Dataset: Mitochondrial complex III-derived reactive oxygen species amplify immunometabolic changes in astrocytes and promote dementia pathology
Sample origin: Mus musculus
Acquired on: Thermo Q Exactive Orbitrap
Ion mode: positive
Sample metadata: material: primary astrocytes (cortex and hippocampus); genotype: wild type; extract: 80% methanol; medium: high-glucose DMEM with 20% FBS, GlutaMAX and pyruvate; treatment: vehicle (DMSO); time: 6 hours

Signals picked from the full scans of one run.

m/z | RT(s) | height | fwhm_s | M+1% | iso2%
752.555 | 618 | 6.6e4 | 7 | - | -
306.029 | 618 | 5.7e4 | 8 | - | -
184.062 | 618 | 5.2e4 | 6 | - | -
168.032 | 618 | 4.9e4 | 10 | - | -
233.044 | 618 | 4.6e4 | 7 | - | -
259.190 | 618 | 4.4e4 | 10 | - | -
265.085 | 618 | 3.5e4 | 5 | - | -
151.047 | 619 | 2.8e5 | 8 | - | -
382.025 | 619 | 2.5e5 | 8 | - | -
491.044 | 619 | 2.0e5 | 6 | - | -
152.031 | 619 | 1.9e5 | 6 | - | -
298.037 | 619 | 1.8e5 | 7 | - | -
328.054 | 619 | 1.7e5 | 6 | - | -
786.599 | 619 | 1.7e5 | 20 | - | -
278.992 | 619 | 7.9e4 | 6 | - | -
151.053 | 619 | 7.8e4 | 10 | - | -
278.124 | 619 | 6.8e4 | 12 | - | -
257.010 | 619 | 6.5e4 | 8 | - | -
105.074 | 619 | 5.5e4 | 12 | - | -
186.185 | 619 | 5.5e4 | 7 | - | -
206.102 | 619 | 4.8e4 | 10 | - | -
278.065 | 621 | 3.1e5 | 7 | - | -
304.100 | 621 | 2.3e5 | 8 | - | -
382.037 | 621 | 2.2e5 | 7 | - | -
403.079 | 621 | 1.7e5 | 5 | - | -
507.038 | 621 | 1.2e5 | 9 | - | -
632.054 | 621 | 1.1e5 | 5 | - | -
184.180 | 621 | 1.0e5 | 8 | - | -
360.055 | 621 | 1.0e5 | 6 | - | -
115.095 | 621 | 7.8e4 | 19 | - | -
89.107 | 621 | 7.3e4 | 28 | - | -
237.196 | 621 | 5.4e4 | 10 | - | -
736.573 | 621 | 4.6e4 | 19 | - | -
294.060 | 622 | 3.6e5 | 7 | - | -
230.186 | 622 | 2.9e5 | 8 | - | -
312.116 | 622 | 2.4e5 | 6 | - | -
144.077 | 622 | 1.4e5 | 11 | - | -
762.591 | 622 | 1.4e5 | 27 | - | -
210.072 | 622 | 1.2e5 | 12 | - | -
159.076 | 622 | 1.0e5 | 14 | - | -
97.039 | 622 | 7.8e4 | 30 | - | -
251.123 | 623 | 3.8e5 | 5 | - | -
485.070 | 623 | 3.2e5 | 7 | - | -
522.120 | 623 | 3.1e5 | 4 | - | -
190.107 | 623 | 2.8e5 | 15 | - | -
358.163 | 623 | 2.5e5 | 4 | - | -
219.097 | 623 | 2.1e5 | 5 | - | -
703.572 | 623 | 1.9e5 | 8 | - | -
610.085 | 623 | 1.9e5 | 5 | - | -
215.069 | 623 | 1.7e5 | 11 | - | -
188.004 | 623 | 1.5e5 | 7 | - | -
813.681 | 623 | 1.4e5 | 4 | - | -
775.071 | 623 | 1.1e5 | 6 | - | -
105.110 | 623 | 1.1e5 | 7 | - | -
773.075 | 624 | 4.1e5 | 11 | - | -
190.118 | 624 | 3.9e5 | 13 | - | -
398.032 | 624 | 3.5e5 | 15 | - | -
367.149 | 624 | 3.1e5 | 8 | - | -
501.067 | 624 | 2.9e5 | 8 | - | -
376.050 | 624 | 2.8e5 | 12 | - | -
111.055 | 624 | 2.5e5 | 29 | - | -
74.096 | 624 | 2.5e5 | 4 | - | -
366.132 | 624 | 2.3e5 | 7 | - | -
648.050 | 624 | 2.0e5 | 7 | - | -
273.018 | 624 | 2.0e5 | 7 | - | -
264.107 | 624 | 1.5e5 | 5 | - | -
189.030 | 624 | 1.4e5 | 12 | - | -
420.015 | 624 | 1.3e5 | 8 | - | -
75.031 | 624 | 7.1e4 | 5 | - | -
308.090 | 624 | 5.8e4 | 12 | - | -
523.048 | 625 | 3.2e5 | 13 | - | -
380.111 | 625 | 3.0e5 | 8 | - | -
180.086 | 625 | 2.9e5 | 6 | - | -
126.018 | 625 | 2.8e5 | 8 | - | -
130.039 | 625 | 2.6e5 | 6 | - | -
302.070 | 625 | 2.3e5 | 7 | - | -
253.032 | 625 | 1.8e5 | 12 | - | -
74.023 | 625 | 1.5e5 | 5 | - | -
495.061 | 627 | 4.2e5 | 16 | - | -
656.068 | 627 | 2.8e5 | 18 | - | -
447.050 | 627 | 2.3e5 | 15 | - | -
108.011 | 627 | 2.0e5 | 18 | - | -
523.032 | 627 | 1.9e5 | 11 | - | -
96.044 | 627 | 1.8e5 | 25 | - | -
505.047 | 627 | 1.6e5 | 16 | - | -
234.097 | 627 | 1.5e5 | 5 | - | -
649.050 | 627 | 1.5e5 | 7 | - | -
452.044 | 627 | 1.4e5 | 22 | - | -
79.227 | 627 | 1.2e5 | 21 | - | -
670.030 | 627 | 8.4e4 | 8 | - | -
181.037 | 628 | 3.9e5 | 20 | - | -
79.228 | 628 | 3.5e5 | 20 | - | -
130.059 | 628 | 3.1e5 | 18 | - | -
79.006 | 628 | 3.0e5 | 19 | - | -
75.031 | 628 | 2.4e5 | 6 | - | -
874.071 | 628 | 2.4e5 | 7 | - | -
127.019 | 628 | 2.4e5 | 12 | - | -
781.082 | 628 | 2.3e5 | 8 | - | -
749.071 | 628 | 1.8e5 | 5 | - | -
557.052 | 628 | 1.7e5 | 9 | - | -
